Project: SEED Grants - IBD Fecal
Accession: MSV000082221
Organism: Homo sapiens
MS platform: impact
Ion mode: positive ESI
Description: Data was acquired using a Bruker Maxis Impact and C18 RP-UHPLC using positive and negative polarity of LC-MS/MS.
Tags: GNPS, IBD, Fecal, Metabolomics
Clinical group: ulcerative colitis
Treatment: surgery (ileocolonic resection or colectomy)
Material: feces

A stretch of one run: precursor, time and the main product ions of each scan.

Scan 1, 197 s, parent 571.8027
VS (above 50% of base peak): 245.113; 569.315
S (20-50%): 185.163
M (5-20%): 86.095; 120.079; 136.075; 159.074; 172.071; 175.118; 187.107; 200.138; 201.123; 213.161; 214.159; 215.140; 235.106; 246.113; 342.177; 352.206; 358.195; 369.221; 497.279

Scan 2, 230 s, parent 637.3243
VS (above 50% of base peak): 344.172; 637.324
S (20-50%): 343.165; 469.257
M (5-20%): 345.173; 470.259; 512.237
W (below 5%): 271.144; 333.059; 468.278; 513.249; 633.847; 634.336; 635.310

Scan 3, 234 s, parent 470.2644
VS (above 50% of base peak): 345.180
S (20-50%): 156.075; 344.175; 346.183; 470.267
M (5-20%): 110.071; 126.088; 152.071; 166.084; 180.100; 285.160; 468.315
W (below 5%): 157.081; 178.088; 271.145; 272.150; 286.162; 303.179; 343.161; 347.187; 468.244

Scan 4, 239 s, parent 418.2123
VS (above 50% of base peak): 294.135
M (5-20%): 235.122; 295.139; 416.316
W (below 5%): 249.137; 250.141; 279.112; 418.217

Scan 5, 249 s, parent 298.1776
VS (above 50% of base peak): 285.158
S (20-50%): 83.085; 124.074; 126.090; 166.086; 178.086; 180.103; 211.121; 213.137; 225.137; 272.153; 286.162
M (5-20%): 136.076; 152.069; 198.112; 212.130; 224.127; 226.144; 269.127; 270.138; 271.142; 273.152

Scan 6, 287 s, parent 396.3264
VS (above 50% of base peak): 396.325
W (below 5%): 98.095; 157.097; 330.245

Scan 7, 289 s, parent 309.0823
VS (above 50% of base peak): 160.972
S (20-50%): 158.975
M (5-20%): 129.069; 159.980; 161.974; 162.969; 277.037
W (below 5%): 128.061; 130.072; 163.971; 198.990; 278.040

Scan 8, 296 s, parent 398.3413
VS (above 50% of base peak): 398.343
W (below 5%): 133.968

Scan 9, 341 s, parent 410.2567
VS (above 50% of base peak): 309.257
S (20-50%): 337.251; 355.269

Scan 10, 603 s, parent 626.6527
VS (above 50% of base peak): 623.031; 624.034
M (5-20%): 190.899; 478.996; 541.008; 542.014; 559.019; 622.027; 625.034
W (below 5%): 245.940; 291.944; 331.954; 413.973; 415.972; 416.975; 457.000; 475.992; 476.997; 477.994; 479.993; 540.010; 558.017

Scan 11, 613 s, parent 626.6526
VS (above 50% of base peak): 623.033; 624.033
M (5-20%): 190.901; 478.988; 541.006; 542.010; 559.022; 622.024; 625.035
W (below 5%): 289.946; 331.955; 349.969; 351.965; 393.970; 414.980; 415.965; 416.971; 455.991; 456.994; 476.999; 477.990; 560.016

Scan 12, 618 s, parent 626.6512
VS (above 50% of base peak): 623.032; 624.035
M (5-20%): 190.901; 477.994; 478.995; 540.000; 541.004; 542.012; 559.017; 625.041
W (below 5%): 245.936; 247.930; 331.948; 393.972; 394.965; 415.969; 416.971; 456.991; 476.993; 479.987; 560.020; 622.032

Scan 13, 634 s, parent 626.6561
VS (above 50% of base peak): 623.032; 624.032
M (5-20%): 456.992; 478.992; 540.004; 541.009; 542.010; 559.020; 622.027; 625.036
W (below 5%): 190.900; 331.953; 332.947; 353.949; 393.971; 414.977; 415.975; 416.972; 475.991; 476.996; 477.986; 560.018
